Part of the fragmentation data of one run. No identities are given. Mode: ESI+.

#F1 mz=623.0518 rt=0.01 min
558.017 (33)
541.012 (9)
540.007 (100)
477.990 (33)
475.995 (20)
455.988 (19)
415.972 (13)
413.976 (12)
393.971 (19)
331.952 (10)

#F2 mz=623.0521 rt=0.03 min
558.018 (31)
541.010 (12)
540.006 (100)
477.990 (40)
475.994 (20)
455.988 (17)
415.972 (15)
413.977 (11)
393.970 (18)
331.955 (7)

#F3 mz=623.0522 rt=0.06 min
558.017 (33)
541.009 (10)
540.006 (100)
477.989 (37)
475.996 (20)
455.987 (17)
415.972 (11)
413.978 (10)
393.971 (17)
331.953 (9)

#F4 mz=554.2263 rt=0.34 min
203.091 (35)
185.080 (17)
154.049 (35)
145.048 (12)
143.070 (100)
136.039 (14)
127.038 (17)
117.054 (12)
97.028 (77)
85.028 (25)

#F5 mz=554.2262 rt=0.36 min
203.091 (42)
185.080 (18)
154.049 (33)
145.049 (11)
143.070 (100)
136.038 (11)
127.075 (10)
127.039 (12)
97.028 (70)
85.028 (21)

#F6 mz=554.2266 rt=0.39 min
203.091 (35)
154.049 (21)
144.072 (12)
143.070 (100)
127.077 (11)
127.039 (17)
117.054 (14)
113.060 (12)
97.028 (70)
85.028 (24)

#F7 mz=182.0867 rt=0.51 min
136.076 (12)
123.043 (10)
119.049 (21)
107.049 (32)
105.044 (10)
95.049 (28)
92.058 (6)
91.054 (100)
77.038 (26)
65.039 (6)

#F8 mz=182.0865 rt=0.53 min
136.076 (6)
123.043 (10)
119.049 (19)
107.049 (22)
105.045 (8)
95.049 (35)
92.057 (6)
91.054 (100)
77.039 (16)
65.039 (3)

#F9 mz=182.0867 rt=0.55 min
123.045 (11)
119.048 (22)
118.065 (6)
107.049 (33)
105.044 (12)
95.049 (27)
92.057 (6)
91.054 (100)
77.038 (21)
65.038 (6)

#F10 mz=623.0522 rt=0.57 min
558.016 (31)
541.007 (10)
540.006 (100)
477.988 (35)
475.992 (20)
455.988 (16)
415.972 (13)
413.975 (10)
393.969 (16)
331.954 (8)

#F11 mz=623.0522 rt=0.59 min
558.016 (32)
541.010 (10)
540.006 (100)
477.989 (32)
475.994 (19)
455.988 (18)
415.976 (12)
413.977 (12)
393.971 (19)
331.954 (10)

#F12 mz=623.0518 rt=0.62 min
558.017 (34)
541.009 (14)
540.006 (100)
477.989 (40)
475.994 (19)
455.987 (18)
415.971 (13)
413.976 (12)
393.970 (18)
351.960 (7)

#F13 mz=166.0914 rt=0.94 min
120.081 (39)
105.045 (20)
104.056 (8)
103.054 (100)
102.046 (6)
95.048 (5)
91.054 (13)
84.960 (5)
79.054 (5)
77.039 (39)

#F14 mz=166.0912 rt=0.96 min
120.080 (37)
105.044 (21)
104.057 (7)
103.054 (100)
102.045 (5)
95.049 (5)
93.069 (6)
91.054 (23)
79.054 (8)
77.038 (45)

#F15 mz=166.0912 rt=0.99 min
120.080 (34)
105.044 (22)
104.057 (9)
103.054 (100)
102.046 (5)
95.049 (7)
93.069 (5)
91.054 (24)
79.054 (8)
77.038 (45)

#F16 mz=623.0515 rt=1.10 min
558.017 (33)
541.008 (11)
540.005 (100)
477.991 (30)
475.993 (17)
455.987 (14)
415.972 (13)
413.977 (13)
393.972 (17)
331.953 (9)

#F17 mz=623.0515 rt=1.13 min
558.018 (31)
541.008 (11)
540.006 (100)
477.990 (39)
475.994 (19)
455.987 (17)
415.972 (14)
413.976 (13)
393.972 (17)
331.956 (8)

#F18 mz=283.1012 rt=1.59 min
248.054 (27)
201.065 (7)
173.070 (10)
154.048 (22)
136.038 (95)
130.050 (19)
108.045 (37)
85.046 (8)
84.962 (9)
84.044 (100)

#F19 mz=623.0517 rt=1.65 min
558.018 (33)
541.010 (10)
540.006 (100)
477.990 (40)
475.993 (21)
455.988 (19)
415.972 (10)
413.975 (14)
393.972 (17)
351.960 (7)

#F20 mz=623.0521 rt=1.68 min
558.016 (30)
541.009 (11)
540.006 (100)
477.989 (33)
475.993 (16)
455.989 (14)
415.973 (14)
413.977 (10)
393.970 (17)
331.952 (8)

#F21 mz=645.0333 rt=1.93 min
643.243 (100)
390.983 (3)
312.942 (3)

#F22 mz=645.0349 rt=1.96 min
643.242 (100)
583.219 (5)

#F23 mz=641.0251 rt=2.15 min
602.003 (89)
173.080 (79)
167.066 (94)
143.068 (100)

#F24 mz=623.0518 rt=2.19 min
558.016 (27)
541.008 (11)
540.007 (100)
477.990 (33)
475.993 (20)
455.989 (15)
415.973 (10)
413.977 (11)
393.972 (17)
331.955 (7)

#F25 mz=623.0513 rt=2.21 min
558.017 (26)
541.009 (13)
540.006 (100)
477.990 (40)
475.997 (19)
455.986 (16)
415.972 (11)
413.976 (13)
393.971 (18)
97.028 (10)

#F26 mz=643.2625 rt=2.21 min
602.005 (15)
583.216 (21)
463.184 (14)
423.151 (13)
331.109 (14)
330.110 (100)
321.103 (15)
249.076 (17)
240.079 (12)

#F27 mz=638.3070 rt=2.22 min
423.143 (9)
330.108 (100)
321.096 (14)
240.071 (13)
203.095 (17)
143.070 (30)
127.041 (12)
97.027 (23)

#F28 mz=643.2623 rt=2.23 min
626.244 (12)
625.219 (32)
602.028 (33)
583.230 (30)
423.149 (16)
411.353 (14)
330.106 (100)
321.104 (55)
300.096 (20)
240.073 (21)

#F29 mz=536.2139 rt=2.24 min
299.093 (17)
298.091 (100)
280.080 (26)
262.071 (9)
232.064 (10)
206.041 (13)
190.051 (12)
178.049 (10)
166.051 (13)
143.069 (19)

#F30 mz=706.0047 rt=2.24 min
645.254 (7)
645.033 (9)
644.237 (9)
644.011 (100)
643.226 (8)
622.035 (4)
600.666 (4)
555.145 (4)
540.167 (8)
539.165 (30)

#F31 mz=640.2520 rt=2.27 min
625.229 (44)
330.104 (100)
321.099 (34)
300.095 (52)
143.070 (69)

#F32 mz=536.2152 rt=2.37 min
299.095 (16)
298.092 (100)
280.081 (23)
262.071 (10)
208.061 (8)
178.048 (6)
166.049 (24)
148.038 (6)
97.028 (9)
85.029 (9)

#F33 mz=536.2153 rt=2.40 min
299.094 (17)
298.092 (100)
280.083 (23)
262.072 (15)
208.060 (13)
178.049 (9)
166.050 (32)
160.040 (8)
143.068 (12)
97.027 (11)

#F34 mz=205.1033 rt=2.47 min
146.059 (30)
144.080 (21)
143.072 (58)
142.064 (31)
132.080 (25)
130.065 (36)
118.065 (100)
117.057 (36)
115.054 (61)
91.054 (29)

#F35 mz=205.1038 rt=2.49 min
146.059 (27)
144.080 (21)
143.072 (51)
142.065 (22)
132.080 (21)
130.065 (21)
118.065 (100)
117.057 (31)
115.054 (41)
91.054 (22)

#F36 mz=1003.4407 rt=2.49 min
441.192 (9)
383.155 (28)
279.143 (15)
221.101 (100)
203.092 (58)
185.079 (17)
173.080 (8)
145.049 (7)
144.073 (6)
143.070 (95)

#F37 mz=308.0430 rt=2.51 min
291.006 (13)
274.994 (7)
273.999 (10)
272.996 (100)
229.010 (6)
226.990 (6)
201.013 (17)
198.995 (6)
173.016 (15)
146.019 (9)

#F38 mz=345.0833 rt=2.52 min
327.059 (22)
310.055 (10)
309.050 (100)
292.045 (11)
291.041 (74)
264.049 (13)
263.046 (90)
247.053 (16)
235.050 (18)
207.054 (14)

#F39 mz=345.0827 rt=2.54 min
327.061 (34)
310.056 (14)
309.051 (100)
292.043 (11)
291.039 (88)
264.049 (11)
263.045 (87)
247.051 (10)
235.050 (29)
207.055 (14)

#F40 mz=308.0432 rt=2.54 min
291.006 (14)
273.998 (13)
272.998 (100)
245.002 (7)
226.989 (15)
201.012 (8)
198.998 (5)
173.016 (14)
160.992 (7)
146.020 (14)

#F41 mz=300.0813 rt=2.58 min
194.042 (5)
166.049 (22)
149.041 (9)
148.039 (100)
135.031 (10)
122.059 (3)
120.044 (44)
92.049 (11)
84.958 (3)
80.013 (3)

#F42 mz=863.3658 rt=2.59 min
622.029 (100)
244.071 (67)
239.093 (78)
185.082 (54)

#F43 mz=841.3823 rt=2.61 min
221.101 (29)
204.093 (6)
203.092 (59)
185.079 (25)
173.077 (9)
145.052 (7)
144.073 (13)
143.070 (100)
113.058 (5)
97.028 (36)

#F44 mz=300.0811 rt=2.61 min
166.048 (8)
149.042 (13)
148.039 (100)
121.045 (6)
120.044 (28)
84.080 (6)

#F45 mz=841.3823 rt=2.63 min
279.147 (9)
221.101 (41)
204.096 (7)
203.091 (63)
185.080 (20)
145.049 (9)
144.074 (6)
143.069 (100)
127.038 (7)
97.028 (28)

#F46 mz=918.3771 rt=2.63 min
759.258 (10)
680.245 (10)
518.188 (24)
460.145 (6)
316.104 (27)
299.097 (14)
298.093 (100)
280.077 (6)
262.072 (17)
143.070 (7)

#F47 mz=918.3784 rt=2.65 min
759.263 (26)
518.191 (24)
316.101 (22)
299.095 (16)
298.091 (100)
280.082 (13)
262.070 (15)
221.102 (15)
203.092 (12)
143.069 (15)

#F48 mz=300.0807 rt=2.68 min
167.054 (3)
166.049 (26)
153.042 (3)
149.042 (8)
148.039 (100)
135.031 (10)
121.047 (3)
120.044 (38)
107.036 (2)
92.049 (9)

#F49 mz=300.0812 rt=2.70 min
166.049 (23)
153.041 (3)
149.043 (6)
148.039 (100)
135.031 (10)
121.047 (4)
120.044 (33)
107.036 (2)
92.049 (12)
65.039 (2)

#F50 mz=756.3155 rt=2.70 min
518.184 (13)
316.102 (6)
299.094 (13)
298.092 (100)
280.080 (11)
262.075 (5)
232.059 (4)
204.091 (4)
178.049 (5)
143.068 (7)

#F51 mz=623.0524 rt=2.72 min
558.018 (31)
541.007 (12)
540.005 (100)
477.989 (37)
475.992 (17)
455.987 (18)
415.974 (10)
413.977 (12)
393.972 (16)
331.953 (8)

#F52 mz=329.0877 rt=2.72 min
311.065 (21)
294.058 (18)
293.055 (100)
266.064 (6)
265.060 (35)
250.069 (5)
249.066 (26)
224.032 (5)
209.070 (5)
196.038 (4)

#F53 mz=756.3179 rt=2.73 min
518.186 (12)
460.140 (4)
316.101 (7)
299.095 (18)
298.092 (100)
280.084 (8)
203.090 (6)
166.049 (7)
143.071 (8)
85.030 (5)

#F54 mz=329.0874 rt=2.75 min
311.065 (18)
294.059 (16)
293.056 (100)
266.064 (6)
265.060 (39)
250.069 (7)
249.066 (33)
224.034 (6)
209.071 (6)
196.040 (6)

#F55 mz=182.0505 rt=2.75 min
164.035 (15)
137.020 (3)
136.041 (6)
109.029 (5)
108.044 (49)
105.044 (3)
103.055 (8)
81.034 (11)
80.049 (100)
65.039 (5)

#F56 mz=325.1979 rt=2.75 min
311.066 (13)
293.054 (100)
265.061 (45)
249.065 (30)
221.069 (7)
209.069 (5)
196.037 (6)
193.073 (6)
192.068 (5)
180.045 (5)

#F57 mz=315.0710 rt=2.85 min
297.050 (13)
280.043 (14)
279.040 (100)
252.048 (7)
251.045 (31)
235.050 (40)
223.050 (12)
207.054 (9)
195.055 (20)
179.062 (10)

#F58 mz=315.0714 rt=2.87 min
297.049 (21)
280.043 (17)
279.040 (100)
251.045 (37)
236.051 (7)
235.050 (47)
223.050 (16)
207.055 (10)
195.055 (18)
179.060 (10)

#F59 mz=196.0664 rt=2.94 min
178.051 (6)
136.039 (40)
110.060 (2)
109.046 (6)
108.044 (100)
107.048 (2)
92.049 (5)
81.053 (5)
80.049 (82)
65.039 (4)

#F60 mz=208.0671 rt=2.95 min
163.059 (7)
162.055 (58)
148.038 (16)
144.044 (100)
134.060 (21)
116.049 (94)
107.050 (14)
92.048 (12)
89.039 (17)
65.038 (8)

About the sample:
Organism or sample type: Homo sapiens
MS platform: maXis
Sample: clinical group: ulcerative colitis; material: feces
Study: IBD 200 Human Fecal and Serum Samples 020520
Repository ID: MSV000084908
